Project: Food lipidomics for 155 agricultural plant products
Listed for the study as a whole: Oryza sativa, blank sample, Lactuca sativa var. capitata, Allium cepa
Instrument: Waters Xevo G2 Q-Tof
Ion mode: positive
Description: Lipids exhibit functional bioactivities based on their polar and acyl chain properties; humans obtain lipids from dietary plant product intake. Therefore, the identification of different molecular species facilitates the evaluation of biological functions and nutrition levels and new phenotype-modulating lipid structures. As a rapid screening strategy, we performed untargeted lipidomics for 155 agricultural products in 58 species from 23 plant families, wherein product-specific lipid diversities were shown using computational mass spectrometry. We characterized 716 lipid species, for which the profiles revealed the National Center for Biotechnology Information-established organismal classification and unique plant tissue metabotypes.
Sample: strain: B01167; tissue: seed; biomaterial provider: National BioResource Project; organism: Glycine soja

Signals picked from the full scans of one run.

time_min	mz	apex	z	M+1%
0.86	225.147	6.6e2	-	-
0.86	203.127	6.6e2	-	-
0.86	201.113	1.2e3	-	-
0.86	293.210	7.2e2	-	-
0.86	277.223	6.6e2	-	-
0.86	237.185	5.9e2	-	-
0.86	243.123	1.0e3	-	-
0.86	213.149	9.5e2	-	-
0.86	139.079	8.0e2	-	-
0.87	243.160	9.3e2	-	-
0.87	245.136	8.7e2	-	-
0.87	107.072	6.3e2	-	-
0.87	203.091	6.2e2	-	-
0.87	113.062	5.7e2	-	-
0.87	188.960	1.3e3	-	-
0.87	225.114	1.2e3	-	-
0.87	215.130	8.2e2	-	-
0.87	225.190	7.4e2	-	-
0.87	293.174	5.9e2	-	-
0.88	228.198	1.6e3	-	-
0.88	227.203	8.0e2	-	-
0.88	265.220	7.0e2	-	-
0.88	285.131	6.0e2	-	-
0.88	230.147	5.8e2	-	-
0.88	182.193	5.8e2	-	-
0.88	146.979	1.2e3	-	-
0.88	187.096	9.4e2	-	-
0.88	179.108	7.4e2	-	-
0.88	313.233	7.2e2	-	-
0.89	185.124	6.8e2	-	-
0.89	391.285	6.1e2	-	-
0.89	171.148	1.2e3	-	-
0.89	267.151	1.2e3	-	-
0.89	283.156	8.7e2	-	-
0.89	101.060	9.9e2	-	-
0.89	228.201	9.6e2	-	-
0.89	253.147	9.4e2	-	-
0.89	214.120	6.9e2	-	-
0.90	223.131	1.2e3	-	-
0.90	269.139	1.0e3	-	-
0.90	302.197	8.6e2	-	-
0.90	195.102	8.0e2	-	-
0.90	277.217	6.6e2	-	-
0.90	257.138	5.9e2	-	-
0.90	155.108	1.6e3	-	-
0.90	167.108	1.6e3	-	-
0.90	351.251	1.0e3	-	-
0.90	237.150	9.3e2	-	-
0.90	295.186	8.2e2	-	-
0.90	163.133	7.1e2	-	-
0.90	311.147	7.0e2	-	-
0.90	280.162	5.7e2	-	-
0.91	141.092	1.0e3	-	-
0.91	244.154	6.4e2	-	-
0.91	344.212	5.7e2	-	-
0.91	251.188	1.0e3	-	-
0.91	197.156	8.0e2	-	-
0.91	253.181	7.5e2	-	-
0.91	129.105	7.0e2	-	-
0.92	225.110	1.3e3	-	-
0.92	253.141	9.9e2	-	-
0.92	241.147	9.7e2	-	-
0.92	135.106	7.3e2	-	-
0.92	269.256	5.7e2	-	-
0.92	255.159	1.6e3	-	-
0.92	260.150	1.5e3	-	-
0.92	223.137	7.7e2	-	-
0.92	229.110	6.7e2	-	-
0.92	195.131	1.3e3	-	-
0.92	195.144	6.9e2	-	-
0.92	211.169	6.6e2	-	-
0.93	267.122	6.1e2	-	-
0.93	257.175	5.9e2	-	-
0.93	195.140	1.1e3	-	-
0.93	579.135	9.4e2	-	-
0.93	127.076	8.9e2	-	-
0.93	269.177	8.4e2	-	-
0.93	257.210	5.6e2	-	-
0.94	228.197	1.6e3	-	-
0.94	188.963	7.6e2	-	-
0.94	199.170	7.1e2	-	-
0.94	239.161	1.2e3	-	-
0.94	139.051	1.2e3	-	-
0.95	244.158	1.1e3	-	-
0.95	241.185	7.8e2	-	-
0.95	151.081	6.3e2	-	-
0.95	243.118	6.0e2	-	-
0.95	449.110	1.2e3	-	-
0.95	129.103	8.4e2	-	-
0.95	271.192	7.9e2	-	-
0.96	288.192	1.1e3	-	-
0.96	246.173	1.1e3	-	-
0.96	285.172	8.6e2	-	-
0.96	271.154	7.5e2	-	-
0.96	283.151	5.7e2	-	-
0.96	297.210	8.6e2	-	-
0.96	181.124	8.0e2	-	-
0.96	169.125	6.5e2	-	-
0.97	153.094	1.2e3	-	-
0.97	288.182	1.1e3	-	-
0.97	197.120	8.4e2	-	-
0.97	139.049	7.7e2	-	-
0.97	243.124	7.3e2	-	-
0.97	155.068	8.3e2	-	-
0.98	228.200	1.8e3	-	-
0.98	227.163	6.9e2	-	-
0.98	274.167	1.2e3	-	-
0.98	304.177	6.2e2	-	-
0.98	119.093	6.1e2	-	-
0.99	225.152	7.0e2	-	-
0.99	185.078	5.9e2	-	-
1.00	171.151	1.1e3	-	-
1.00	225.110	1.1e3	-	-
1.00	315.250	9.6e2	-	-
1.00	237.188	8.0e2	-	-
1.00	255.193	7.9e2	-	-
1.00	318.191	7.0e2	-	-
1.00	391.289	6.0e2	-	-
1.00	267.157	1.0e3	-	-
1.00	322.274	9.5e2	-	-
1.00	244.151	6.8e2	-	-
1.00	197.153	6.5e2	-	-
1.01	257.139	7.1e2	-	-
1.01	181.081	7.0e2	-	-
1.01	287.182	5.8e2	-	-
1.01	255.163	1.3e3	-	-
1.01	179.106	8.6e2	-	-
1.01	287.207	8.1e2	-	-
1.01	255.198	6.9e2	-	-
1.01	295.193	5.7e2	-	-
1.01	253.144	9.6e2	-	-
1.01	269.140	9.6e2	-	-
1.01	211.098	8.7e2	-	-
1.01	199.169	7.3e2	-	-
1.01	283.155	6.0e2	-	-
1.01	243.161	5.7e2	-	-
1.02	294.207	1.3e3	-	-
1.02	267.232	6.4e2	-	-
1.02	229.145	1.6e3	-	-
1.02	139.053	1.4e3	-	-
1.02	225.148	1.1e3	-	-
1.02	237.147	8.7e2	-	-
1.02	269.175	8.5e2	-	-
1.02	217.107	5.6e2	-	-
1.03	213.113	1.3e3	-	-
1.03	297.241	9.2e2	-	-
1.03	285.165	6.0e2	-	-
1.03	139.076	7.8e2	-	-
1.03	251.165	7.5e2	-	-
1.03	237.151	7.1e2	-	-
1.03	195.101	6.9e2	-	-
1.03	123.120	6.8e2	-	-
1.03	199.097	6.4e2	-	-
1.04	260.152	1.2e3	-	-
1.04	274.167	8.9e2	-	-
1.04	157.084	8.3e2	-	-
1.04	245.140	8.1e2	-	-
1.04	225.185	8.1e2	-	-
1.04	271.152	7.3e2	-	-
1.04	262.165	6.8e2	-	-
1.04	281.173	6.7e2	-	-
1.04	337.238	6.3e2	-	-
1.04	228.130	6.2e2	-	-
1.04	220.118	6.0e2	-	-
1.04	190.955	1.7e3	-	-
1.04	201.116	9.0e2	-	-
1.04	258.164	8.6e2	-	-
1.04	188.955	8.3e2	-	-
1.04	253.179	7.0e2	-	-
1.04	255.123	7.5e2	-	-
1.05	195.136	1.1e3	-	-
1.05	197.120	1.0e3	-	-
1.05	119.089	7.8e2	-	-
1.05	219.177	6.4e2	-	-
1.05	229.107	6.2e2	-	-
1.05	267.135	6.1e2	-	-
1.05	185.118	1.5e3	-	-
1.05	244.154	1.2e3	-	-
1.05	213.148	1.0e3	-	-
1.05	151.098	8.2e2	-	-
1.05	243.120	8.1e2	-	-
1.05	285.173	6.6e2	-	-
1.05	272.186	6.2e2	-	-
1.05	311.293	6.0e2	-	-
1.05	127.075	5.8e2	-	-
1.05	315.254	5.7e2	-	-
1.06	229.143	1.1e3	-	-
1.06	197.156	8.7e2	-	-
1.06	221.118	8.2e2	-	-
1.06	188.959	1.3e3	-	-
1.06	241.142	1.3e3	-	-
1.06	294.201	1.0e3	-	-
1.06	318.194	8.0e2	-	-
1.06	251.190	7.5e2	-	-
1.07	288.179	1.5e3	-	-
1.07	201.112	1.2e3	-	-
1.07	209.119	1.2e3	-	-
1.07	277.182	8.9e2	-	-
1.07	267.119	8.5e2	-	-
1.07	195.122	7.2e2	-	-
1.07	195.103	6.9e2	-	-
1.07	255.156	1.2e3	-	-
1.07	246.171	8.9e2	-	-
1.07	183.141	8.8e2	-	-
1.07	155.072	7.0e2	-	-
1.07	197.117	1.1e3	-	-
1.07	221.114	7.1e2	-	-
1.07	245.145	6.5e2	-	-
1.08	215.129	9.0e2	-	-
1.08	297.245	6.6e2	-	-
1.08	253.141	1.8e3	-	-
1.08	205.087	1.6e3	-	-
1.08	171.148	1.3e3	-	-
1.08	185.113	8.3e2	-	-
1.08	153.090	6.4e2	-	-
1.08	227.093	6.0e2	-	-
1.09	239.129	1.4e3	-	-
1.09	129.101	1.0e3	-	-
1.09	304.175	7.1e2	-	-
1.09	225.149	6.7e2	-	-
1.09	187.134	6.0e2	-	-
1.09	258.130	5.8e2	-	-
1.09	267.165	1.0e3	-	-
1.09	246.168	8.9e2	-	-
1.09	187.100	7.7e2	-	-
1.09	225.143	7.5e2	-	-
1.09	255.234	5.6e2	-	-
1.10	338.267	7.8e2	-	-
1.10	259.171	5.8e2	-	-
1.10	199.096	5.8e2	-	-
1.11	229.146	1.8e3	-	-
1.11	123.118	6.4e2	-	-
1.11	134.120	5.8e2	-	-
1.11	139.051	1.2e3	-	-
1.11	274.159	1.0e3	-	-
1.11	251.178	8.4e2	-	-
1.11	193.122	7.9e2	-	-
1.11	223.168	7.9e2	-	-
1.11	213.113	1.2e3	-	-
1.11	213.146	7.7e2	-	-
1.11	265.217	6.8e2	-	-
1.11	251.194	5.6e2	-	-
1.12	195.104	9.9e2	-	-
1.12	121.103	7.4e2	-	-
1.12	254.141	5.8e2	-	-
1.12	225.113	1.1e3	-	-
1.12	211.098	9.7e2	-	-
1.12	169.122	9.7e2	-	-
1.12	351.243	7.2e2	-	-
1.12	139.113	6.0e2	-	-
1.13	271.188	9.9e2	-	-
1.13	181.121	6.5e2	-	-
1.13	199.101	6.1e2	-	-
1.13	149.095	6.1e2	-	-
1.13	195.137	9.5e2	-	-
1.13	119.090	7.8e2	-	-
1.13	244.152	7.6e2	-	-
1.13	179.107	6.0e2	-	-
1.14	260.149	1.7e3	-	-
1.14	274.162	8.0e2	-	-
1.14	111.082	7.1e2	-	-
1.14	239.158	6.5e2	-	-
1.14	139.043	1.3e3	-	-
1.14	305.250	8.8e2	-	-
1.14	243.121	6.7e2	-	-
1.14	223.132	6.5e2	-	-
1.14	237.149	6.0e2	-	-
1.14	245.146	6.0e2	-	-
1.14	190.957	1.5e3	-	-
1.14	171.105	1.4e3	-	-
1.14	228.206	9.0e2	-	-
1.14	280.161	7.5e2	-	-
1.14	139.077	7.2e2	-	-
1.14	295.188	6.0e2	-	-
1.14	225.188	5.9e2	-	-
1.15	170.130	1.6e3	-	-
1.15	169.125	6.1e2	-	-
1.15	269.248	1.3e3	-	-
1.15	234.135	8.7e2	-	-
1.15	353.267	8.5e2	-	-
1.15	211.104	8.1e2	-	-
1.16	146.982	1.2e3	-	-
1.16	253.150	1.0e3	-	-
1.17	244.156	1.2e3	-	-
1.17	271.152	7.7e2	-	-
1.17	199.095	6.9e2	-	-
1.17	153.090	6.8e2	-	-
1.17	119.087	6.4e2	-	-
1.17	227.165	6.2e2	-	-
1.18	188.956	1.2e3	-	-
1.18	246.170	9.2e2	-	-
1.18	139.073	6.9e2	-	-
1.18	217.103	6.8e2	-	-
1.18	127.077	6.8e2	-	-
1.18	239.127	9.6e2	-	-
1.18	181.125	7.8e2	-	-
1.18	255.159	1.2e3	-	-
1.18	229.147	1.1e3	-	-
1.18	285.163	7.0e2	-	-
1.18	235.133	5.6e2	-	-
1.19	111.080	6.6e2	-	-
1.19	215.128	8.4e2	-	-
1.19	230.139	7.6e2	-	-
1.19	129.103	7.0e2	-	-
1.19	199.099	6.9e2	-	-
1.19	225.151	5.9e2	-	-
1.20	227.199	1.2e3	-	-
1.20	211.096	9.2e2	-	-
1.20	173.081	8.8e2	-	-
1.20	195.141	8.2e2	-	-
1.20	269.134	7.3e2	-	-
1.20	225.192	6.5e2	-	-
1.20	153.093	1.1e3	-	-
1.20	115.078	5.9e2	-	-
1.21	295.195	6.7e2	-	-
1.21	255.196	9.8e2	-	-
1.21	296.256	6.5e2	-	-
1.21	155.106	1.1e3	-	-
1.21	253.140	8.4e2	-	-
1.21	253.181	7.7e2	-	-
1.21	267.124	5.8e2	-	-
1.22	274.166	8.5e2	-	-
1.22	163.132	6.2e2	-	-
1.22	288.180	1.1e3	-	-
1.22	317.209	9.4e2	-	-
1.22	241.145	8.3e2	-	-
1.22	242.138	5.9e2	-	-
1.23	197.117	1.2e3	-	-
1.23	269.168	1.1e3	-	-
1.23	237.144	9.1e2	-	-
1.23	281.246	7.3e2	-	-
1.23	204.124	6.4e2	-	-
1.23	293.207	6.4e2	-	-
1.23	215.167	5.7e2	-	-
1.23	157.091	1.0e3	-	-
1.23	137.098	8.4e2	-	-
1.23	449.106	7.0e2	-	-
1.23	193.145	5.9e2	-	-
1.24	269.249	1.2e3	-	-
1.24	278.221	1.1e3	-	-
1.24	127.076	5.7e2	-	-
1.24	183.137	5.6e2	-	-
1.25	199.173	6.6e2	-	-
1.25	302.204	6.0e2	-	-
1.25	243.157	5.8e2	-	-
1.25	213.112	1.3e3	-	-
1.25	185.118	1.1e3	-	-
1.25	207.157	1.1e3	-	-
1.25	115.076	9.1e2	-	-
1.25	271.156	7.3e2	-	-
1.25	245.130	6.0e2	-	-
1.25	257.134	5.7e2	-	-
1.25	165.092	1.0e3	-	-
1.25	234.132	9.1e2	-	-
1.25	200.200	8.4e2	-	-
1.26	283.156	8.0e2	-	-
1.26	262.165	7.0e2	-	-
1.26	184.106	6.5e2	-	-
1.26	271.195	6.1e2	-	-
1.26	171.155	5.6e2	-	-
1.26	181.086	8.4e2	-	-
1.26	237.151	8.2e2	-	-
1.26	197.155	7.7e2	-	-
1.26	255.123	6.4e2	-	-
1.26	272.150	5.6e2	-	-
1.27	293.210	1.3e3	1	24
1.27	288.182	1.0e3	-	-
1.27	278.212	9.2e2	-	-
1.27	280.256	8.3e2	-	-
1.27	129.104	7.6e2	-	-
1.27	199.167	5.9e2	-	-
1.28	304.174	8.4e2	-	-
1.28	187.101	6.4e2	-	-
1.28	209.120	1.1e3	-	-
1.28	239.203	8.3e2	-	-
1.28	134.119	7.7e2	-	-
1.28	316.254	6.9e2	-	-
1.28	185.117	1.1e3	-	-
1.28	239.133	9.3e2	-	-
1.28	215.130	8.7e2	-	-
1.28	119.094	8.7e2	-	-
1.28	245.139	7.4e2	-	-
1.28	130.160	5.6e2	-	-
1.29	197.115	7.4e2	-	-
1.29	251.130	6.8e2	-	-
1.29	272.156	5.8e2	-	-
1.29	144.981	2.2e3	-	-
1.29	255.161	1.1e3	-	-
1.29	225.147	9.6e2	-	-
1.29	225.186	9.5e2	-	-
1.29	251.184	9.5e2	-	-
1.29	271.190	7.3e2	-	-
1.30	139.050	1.4e3	-	-
1.30	246.171	1.3e3	-	-
1.30	201.109	6.4e2	-	-
1.30	251.128	6.0e2	-	-
1.30	274.163	7.2e2	-	-
1.30	265.145	6.7e2	-	-
1.31	259.193	1.9e3	-	-
1.31	225.113	1.0e3	-	-
